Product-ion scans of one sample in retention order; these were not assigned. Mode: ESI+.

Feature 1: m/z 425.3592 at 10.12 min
>40% at m/z 425.3593.
10-40% at m/z 105.0709.
<10% at m/z 137.1400 / 164.1103 / 272.9323 / 382.3010 / 415.8493 / 206.0833 / 315.1240 / 405.3685 / 422.3914 / 214.1772 / 343.0910 / 183.0892 / 203.1149 / 381.3377 / 297.2300 / 406.3536.

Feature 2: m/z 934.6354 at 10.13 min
>40% at m/z 527.2977 / 749.4196 / 415.1714 / 693.3594 / 694.3657 / 259.1707 / 637.3033 / 731.4017.
10-40% at m/z 471.2391 / 750.4179 / 619.2872 / 582.2319 / 934.6229 / 581.2391 / 805.4717 / 640.4338 / 675.3469 / 472.2359.

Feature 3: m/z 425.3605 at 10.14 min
>40% at m/z 425.3583.
<10% at m/z 337.8569 / 133.1056 / 50.9205 / 117.9565 / 264.2634 / 337.3091 / 252.1485 / 420.2429 / 123.0361 / 155.0807 / 207.1091 / 241.1538 / 187.0727 / 241.1970 / 257.1286 / 423.3813 / 324.3226.

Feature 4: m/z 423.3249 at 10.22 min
>40% at m/z 423.3245.
<10% at m/z 407.2967 / 110.0973 / 138.0932 / 368.1732 / 406.8864 / 167.0646 / 156.1014 / 365.1966 / 421.3190 / 309.1884 / 365.2498 / 393.2964 / 282.0579 / 393.1151 / 202.1074 / 282.9734 / 126.0909.

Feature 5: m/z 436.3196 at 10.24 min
>40% at m/z 436.3191.
10-40% at m/z 420.2757.
<10% at m/z 380.2535 / 112.0855 / 399.2834 / 231.9784 / 365.2761 / 381.3138 / 202.1069 / 109.0817 / 121.1010 / 149.0214 / 378.1877 / 288.2339 / 212.9858 / 250.9626 / 380.2975 / 365.2115.

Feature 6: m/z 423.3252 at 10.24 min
>40% at m/z 423.3263.
10-40% at m/z 407.2935 / 156.0982.
<10% at m/z 383.3077 / 391.2646 / 231.0559 / 365.3293 / 167.0798 / 205.1253 / 158.1127 / 89.0584 / 421.2330 / 155.0161 / 290.1608 / 384.6906 / 320.2930 / 123.0425 / 350.2038.

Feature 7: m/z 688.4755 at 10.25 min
>40% at m/z 688.4750.
10-40% at m/z 203.1259 / 628.4460 / 685.4454 / 184.0715 / 621.4362 / 117.0943 / 368.2989 / 629.4617 / 137.1305 / 117.0578 / 550.4930 / 620.5644 / 133.0871 / 308.1997 / 353.2592 / 628.6124 / 244.1276.

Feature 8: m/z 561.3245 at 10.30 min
>40% at m/z 310.3092 / 282.2796 / 559.3793.
10-40% at m/z 561.3212 / 327.3351 / 299.3056 / 309.3269 / 559.5152 / 281.2961 / 124.0878 / 545.1615 / 422.3315 / 293.1893 / 457.2852 / 309.9228 / 501.3413 / 515.3227.
<10% at m/z 337.2723.

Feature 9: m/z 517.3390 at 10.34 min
>40% at m/z 307.1081 / 363.1713 / 251.0479 / 515.3504.
10-40% at m/z 419.2319 / 308.1138 / 252.0496 / 364.1709 / 487.5068 / 477.3122 / 208.1286 / 514.4086 / 517.3371 / 228.8586 / 362.0155 / 121.0989 / 170.1205 / 287.0643.

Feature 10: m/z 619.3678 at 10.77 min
>40% at m/z 264.2664 / 619.3654 / 282.2764 / 616.5964.
10-40% at m/z 540.0089 / 362.3165 / 265.2686 / 558.0196 / 574.3558 / 287.9542 / 617.5081 / 311.9489 / 494.0092 / 414.9901 / 387.1785 / 291.9381 / 544.1827 / 253.2702.

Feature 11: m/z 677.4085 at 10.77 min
>40% at m/z 677.4056.
10-40% at m/z 675.5129 / 674.4903 / 133.0895 / 176.0965 / 340.3569 / 150.1594 / 115.0748 / 265.2465 / 249.1680 / 292.3002 / 125.0707 / 458.2201 / 253.2765 / 309.1989 / 294.3034 / 206.2088 / 576.5016.

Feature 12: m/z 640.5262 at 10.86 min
>40% at m/z 640.5278.
10-40% at m/z 362.3030 / 363.3051 / 264.2697 / 363.3419 / 252.2729 / 140.0772 / 87.0460 / 133.0858 / 111.1198 / 339.2932 / 231.7610 / 203.1263 / 265.2681 / 261.1640 / 172.8462 / 320.2830 / 587.0458.

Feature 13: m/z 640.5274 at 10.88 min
>40% at m/z 640.5283.
10-40% at m/z 362.3063 / 283.2615 / 117.0537 / 268.2825 / 551.3622 / 638.6133 / 331.1857 / 140.0693 / 310.3281 / 356.3452 / 183.2104 / 517.2675 / 175.0958 / 238.2517 / 473.0275 / 82.0673 / 364.3278.

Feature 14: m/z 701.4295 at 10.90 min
>40% at m/z 701.4269.
10-40% at m/z 264.2672 / 282.2747 / 265.2656 / 520.5056 / 252.2677.
<10% at m/z 698.4458 / 589.3013 / 645.3578 / 121.0661 / 563.4991 / 423.2594 / 682.5759 / 520.5768 / 444.3317 / 184.0753 / 205.1568 / 618.9467.

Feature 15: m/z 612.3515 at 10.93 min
>40% at m/z 313.1800 / 553.3904.
10-40% at m/z 609.3288 / 610.3386 / 554.3943 / 263.1941 / 282.2869 / 465.2509 / 87.0432 / 180.1183 / 242.8046 / 315.2014 / 313.2176 / 133.0918 / 89.0623 / 555.3953 / 314.1759 / 104.9914.

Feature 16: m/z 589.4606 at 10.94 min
>40% at m/z 587.5504.
10-40% at m/z 302.1267 / 587.4905 / 208.9497 / 310.2987 / 565.3874 / 99.0826 / 215.1499 / 556.3533 / 585.7841 / 117.0902 / 545.4682 / 133.0850 / 514.3414 / 474.4244 / 194.1561 / 573.5828 / 586.4771.

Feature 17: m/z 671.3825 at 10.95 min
>40% at m/z 671.3827.
10-40% at m/z 669.4695 / 313.1781.
<10% at m/z 173.1180 / 311.3068 / 535.3206 / 136.0898 / 211.2086 / 388.1767 / 444.3067 / 315.1804 / 578.3887 / 71.8992 / 362.2473 / 277.2148 / 620.9218 / 201.1168 / 611.5264.

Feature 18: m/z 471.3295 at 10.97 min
>40% at m/z 471.3312.
10-40% at m/z 401.3007 / 425.3687 / 358.2633 / 469.3913 / 343.8281 / 223.2432 / 215.0860 / 468.2448 / 341.2208 / 469.2778 / 453.3995.
<10% at m/z 331.1205 / 209.1396 / 180.0812 / 424.1356 / 433.0079 / 258.9329.

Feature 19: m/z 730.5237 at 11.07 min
>40% at m/z 184.0739.
10-40% at m/z 730.5190 / 294.1290 / 297.0968 / 239.0964 / 589.5135 / 87.0447 / 233.1846 / 102.0991 / 601.5062 / 139.0768 / 295.0753 / 319.2133 / 133.0878 / 532.5563 / 398.9391 / 391.2789 / 392.3045.

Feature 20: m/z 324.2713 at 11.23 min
>40% at m/z 324.2722.
10-40% at m/z 99.0156 / 128.0543 / 184.8450 / 252.1808 / 112.0208 / 181.0753 / 191.1023 / 123.0916 / 107.9247 / 238.2124.
<10% at m/z 322.1828 / 126.0401 / 289.8067.

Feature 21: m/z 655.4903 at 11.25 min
>40% at m/z 655.4902.
10-40% at m/z 264.2709 / 193.1323 / 116.0685 / 319.2164 / 265.2771 / 282.2718 / 313.8619 / 596.0962 / 291.1881 / 293.2133 / 610.4602 / 120.9656 / 129.0863 / 320.2259 / 430.1128 / 135.1153 / 385.1942.

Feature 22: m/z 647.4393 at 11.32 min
>40% at m/z 264.2681 / 647.4359.
10-40% at m/z 252.2811 / 265.2735 / 283.2743 / 645.4550 / 195.0819 / 475.3035 / 262.2473 / 266.3061 / 631.6153 / 233.1730 / 630.6196 / 109.0942 / 121.0705 / 112.1214 / 217.9258 / 252.2609.

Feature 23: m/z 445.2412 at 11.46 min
>40% at m/z 445.2375.
10-40% at m/z 443.3364 / 442.3553 / 398.2993 / 342.2481 / 399.2346 / 82.9882 / 163.0703 / 358.1876 / 184.0533 / 206.8887 / 418.2482 / 181.0854 / 231.1982 / 442.5066 / 443.2967 / 284.8055 / 400.2455.

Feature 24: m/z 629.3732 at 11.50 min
>40% at m/z 629.3709.
<10% at m/z 317.2111 / 457.3065 / 244.1670 / 496.2812 / 133.1012 / 99.0788 / 90.9729 / 147.1133 / 300.1471 / 292.2614 / 318.2054 / 277.2086 / 469.7303 / 586.5116 / 239.2408 / 609.3711 / 356.8539.

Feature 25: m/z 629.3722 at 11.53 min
>40% at m/z 629.3748.
<10% at m/z 563.4372 / 265.1981 / 108.0855 / 551.2775 / 560.6332 / 318.2051 / 625.4129 / 457.1955 / 158.9640 / 355.8704 / 467.3246 / 111.1155 / 280.2582 / 355.0721 / 440.2059 / 115.0749 / 186.1277.

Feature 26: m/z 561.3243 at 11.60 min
>40% at m/z 559.5162 / 561.3270.
10-40% at m/z 282.2798 / 310.3136 / 264.2699 / 559.3822 / 517.3539 / 470.3308 / 189.0904 / 559.2956 / 234.1582 / 360.2418 / 559.4651 / 93.0686 / 209.1168 / 281.2961 / 282.3158 / 390.1740.

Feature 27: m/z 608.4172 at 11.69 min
>40% at m/z 608.4166.
10-40% at m/z 87.0476 / 606.4919 / 146.9682 / 166.0971 / 218.1221 / 308.3181 / 299.3010 / 264.2686 / 379.0074 / 467.8005 / 282.2778 / 295.1766 / 310.3109 / 606.5638 / 281.3068 / 585.5375 / 283.2698.

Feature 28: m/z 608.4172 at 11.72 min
>40% at m/z 608.4171.
<10% at m/z 87.0437 / 357.0059 / 283.3102 / 227.2007 / 115.0754 / 203.1281 / 527.0259 / 326.9936 / 420.1716 / 137.1301 / 314.2868 / 264.2686 / 239.2364 / 309.3235 / 423.1678 / 430.3995 / 541.1752.

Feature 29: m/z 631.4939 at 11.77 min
>40% at m/z 631.4903 / 474.3089.
10-40% at m/z 530.3751 / 586.4304 / 475.3078 / 418.2475 / 587.4418 / 531.3809 / 530.4582 / 375.2490 / 576.5006.
<10% at m/z 280.2718 / 350.9528 / 475.3910 / 274.1325 / 233.1552 / 376.2582 / 419.2403.

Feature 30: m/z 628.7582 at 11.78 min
>40% at m/z 586.4362 / 587.4410 / 530.3802.
10-40% at m/z 233.1790 / 215.1385 / 586.5114 / 102.1292 / 279.2317 / 133.0851 / 531.3757 / 115.0792 / 621.4427 / 313.2146 / 353.2962 / 157.1215 / 338.2885 / 475.3086 / 556.4664.

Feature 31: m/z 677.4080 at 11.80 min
>40% at m/z 677.4089.
10-40% at m/z 673.5517 / 675.5505 / 323.2923 / 607.4678 / 184.8822 / 675.4590 / 661.5643 / 476.3314 / 629.1266 / 416.3479 / 418.2605 / 632.4037 / 382.7674 / 346.3018 / 607.3990 / 452.1302 / 530.3602.

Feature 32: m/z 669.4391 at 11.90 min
>40% at m/z 669.4419.
10-40% at m/z 564.5198 / 633.5291 / 197.0840 / 281.1982 / 226.9598 / 232.9068 / 193.0887 / 385.4334 / 147.1160 / 427.2988 / 666.6025 / 162.9073 / 137.1381 / 261.2128 / 515.4075.
<10% at m/z 137.0985 / 253.1730.

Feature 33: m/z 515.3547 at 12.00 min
>40% at m/z 515.3544.
10-40% at m/z 513.5209 / 94.9981 / 311.3002 / 498.9416 / 90.9767 / 133.0897 / 100.0745 / 284.2627 / 312.8031 / 363.7840 / 179.1089 / 283.2577 / 256.2785 / 218.9192 / 336.7948 / 338.2117 / 136.0598.

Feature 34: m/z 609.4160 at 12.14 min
>40% at m/z 609.4113.
10-40% at m/z 142.1243 / 396.6508 / 264.2666 / 341.1864 / 165.0870 / 90.9766 / 517.0862 / 571.4681 / 606.6923 / 300.3052 / 387.2140 / 443.4946 / 519.6206 / 218.9248 / 409.1514 / 254.8768 / 311.2894.

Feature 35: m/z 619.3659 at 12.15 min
>40% at m/z 619.3708 / 264.2697.
10-40% at m/z 338.3650 / 409.2479 / 540.0061 / 181.0801 / 265.2758 / 315.9926 / 490.2850 / 617.5286 / 185.1229 / 394.0146 / 157.1147 / 369.0819 / 475.9874 / 617.5779 / 282.2824 / 617.4258.

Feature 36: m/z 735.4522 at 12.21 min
>40% at m/z 184.0747 / 735.4528.
10-40% at m/z 185.0727 / 610.4310 / 446.8246 / 620.5179 / 300.9671 / 276.1602 / 363.0122 / 733.4390 / 359.9433 / 720.2074 / 731.6743 / 733.4767 / 136.0876 / 411.3459 / 619.5226 / 733.6246.

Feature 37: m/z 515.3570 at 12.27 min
>40% at m/z 515.3508.
10-40% at m/z 285.8068 / 458.0426 / 264.2574 / 311.0656 / 475.0257 / 512.5036 / 456.2830 / 193.0195 / 417.2376.
<10% at m/z 301.8061 / 185.1314 / 411.2941 / 133.0990 / 283.2625 / 215.7865 / 256.2724 / 275.2760.

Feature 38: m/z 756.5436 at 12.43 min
>40% at m/z 184.0719.
10-40% at m/z 299.0654 / 167.0544 / 429.0913 / 756.5344 / 697.4807 / 360.0262 / 226.0467 / 287.1960 / 505.1010 / 359.0248 / 415.0392 / 185.0797 / 300.0710 / 86.0990 / 661.6118 / 223.0560 / 344.9715.

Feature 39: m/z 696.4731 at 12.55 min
>40% at m/z 560.4977.
10-40% at m/z 561.5009 / 562.5041 / 222.1208 / 381.2778 / 139.0690 / 441.2639 / 117.0919 / 132.9858 / 530.9718 / 694.6276.
<10% at m/z 283.1797 / 531.4941 / 117.0553 / 465.3607 / 203.1338 / 191.0432 / 465.0606.

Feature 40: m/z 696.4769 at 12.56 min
>40% at m/z 560.4995 / 561.5013.
10-40% at m/z 694.6310 / 562.5002 / 150.0691 / 693.4665 / 88.0464 / 621.5452 / 162.0614 / 577.5803 / 277.2939 / 369.3525 / 398.3464 / 268.0442 / 561.6304 / 553.2856 / 693.4077 / 131.0903.

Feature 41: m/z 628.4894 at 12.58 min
>40% at m/z 560.5004.
10-40% at m/z 561.5027 / 562.5131.
<10% at m/z 101.0593 / 313.2849 / 561.2974 / 563.5192 / 558.1652.

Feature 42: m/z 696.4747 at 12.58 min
>40% at m/z 560.5027.
10-40% at m/z 561.5039 / 562.5084 / 560.5719.
<10% at m/z 363.8991 / 228.2339 / 311.2931 / 245.9749 / 634.5037 / 563.4989 / 259.1537 / 335.2570 / 512.2522 / 561.4340 / 693.6314 / 539.5793 / 634.2834 / 261.1704.

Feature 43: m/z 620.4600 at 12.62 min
>40% at m/z 560.5023.
10-40% at m/z 80.9497 / 561.5046 / 264.2685 / 618.3950 / 456.3507 / 161.0992 / 282.2973 / 617.5986 / 118.0862 / 82.9431 / 562.5276 / 559.5142 / 618.5977.
<10% at m/z 168.0762 / 580.4424 / 184.8879 / 264.0279.

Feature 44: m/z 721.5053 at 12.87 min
>40% at m/z 685.4334.
10-40% at m/z 551.3212 / 578.5218 / 607.3854 / 552.3328 / 495.2635 / 537.3994 / 496.2635 / 229.1381 / 719.4768.
<10% at m/z 417.2361 / 608.3988 / 663.4657 / 227.1625 / 553.3511 / 686.4455 / 357.1497 / 87.0402.

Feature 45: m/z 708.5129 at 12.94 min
>40% at m/z 607.3925 / 551.3296 / 663.4550 / 495.2634.
10-40% at m/z 664.4614 / 609.3919 / 608.3944 / 496.2668 / 552.3308 / 653.6699 / 706.4484.
<10% at m/z 439.2069 / 665.4613 / 553.3320 / 552.4932 / 364.1689 / 631.2292 / 603.4633.

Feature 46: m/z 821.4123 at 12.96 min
>40% at m/z 685.4364 / 686.4428.
10-40% at m/z 687.4420 / 186.1226 / 160.0941 / 417.2456 / 145.0903 / 685.5857 / 158.0983 / 685.6794 / 327.2761 / 545.3625 / 164.1207 / 133.0852 / 163.1189 / 258.1597 / 438.2152 / 184.0726.

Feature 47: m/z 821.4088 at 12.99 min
>40% at m/z 685.4341 / 686.4376.
10-40% at m/z 177.1109 / 331.2140 / 156.1360 / 162.1045 / 157.0772 / 161.1030 / 687.4523 / 697.4708 / 308.1894 / 641.4667 / 158.1353 / 158.1578 / 551.5153.
<10% at m/z 155.1162 / 203.1288 / 96.0841.

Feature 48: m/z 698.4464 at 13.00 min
>40% at m/z 561.5070 / 265.9559 / 482.6951 / 431.2386 / 696.6475 / 44.9982 / 97.1039 / 552.3343 / 548.5642 / 664.4641 / 696.4611 / 527.2926 / 175.0429 / 353.2013 / 232.1966 / 349.2524 / 369.4177 / 652.6263.

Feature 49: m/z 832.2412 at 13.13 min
>40% at m/z 166.0974 / 355.0679.
10-40% at m/z 356.0784 / 832.2351 / 429.0922 / 577.1267 / 578.1284 / 357.0693 / 149.0459 / 167.0965 / 504.1097 / 810.6688 / 689.6451 / 166.1308 / 117.0924 / 660.6117 / 131.0359 / 167.1211.

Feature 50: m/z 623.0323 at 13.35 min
>40% at m/z 623.0317 / 540.0083.
10-40% at m/z 558.0096 / 475.9936 / 413.9734 / 415.9805 / 539.8650 / 391.9630 / 559.0275 / 316.9332 / 337.9883 / 619.2437 / 133.0874 / 457.9990 / 495.7845 / 395.9763 / 289.9377 / 314.9475.

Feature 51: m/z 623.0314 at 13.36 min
>40% at m/z 623.0288 / 477.9830 / 540.0062.
10-40% at m/z 413.9701 / 475.9990 / 541.0081 / 331.9568 / 310.0173 / 140.9606 / 518.7867 / 329.9671 / 352.9623 / 188.0144 / 414.9573 / 143.9596 / 559.0334 / 152.0702 / 455.9718.

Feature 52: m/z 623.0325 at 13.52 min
>40% at m/z 623.0333 / 540.0086.
10-40% at m/z 477.9918 / 558.0213 / 393.9696 / 475.9943 / 415.9743 / 455.9838 / 351.9576 / 457.9934 / 541.0175 / 582.1716 / 529.2805 / 470.8634 / 332.9299 / 270.0009 / 259.1438.
<10% at m/z 230.9293.

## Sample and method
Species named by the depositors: Homo sapiens
MS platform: maXis
Preparation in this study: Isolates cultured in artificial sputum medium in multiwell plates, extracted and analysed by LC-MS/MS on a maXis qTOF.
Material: culture
Medium: artificial sputum medium
Title: CF Strains ASM Media
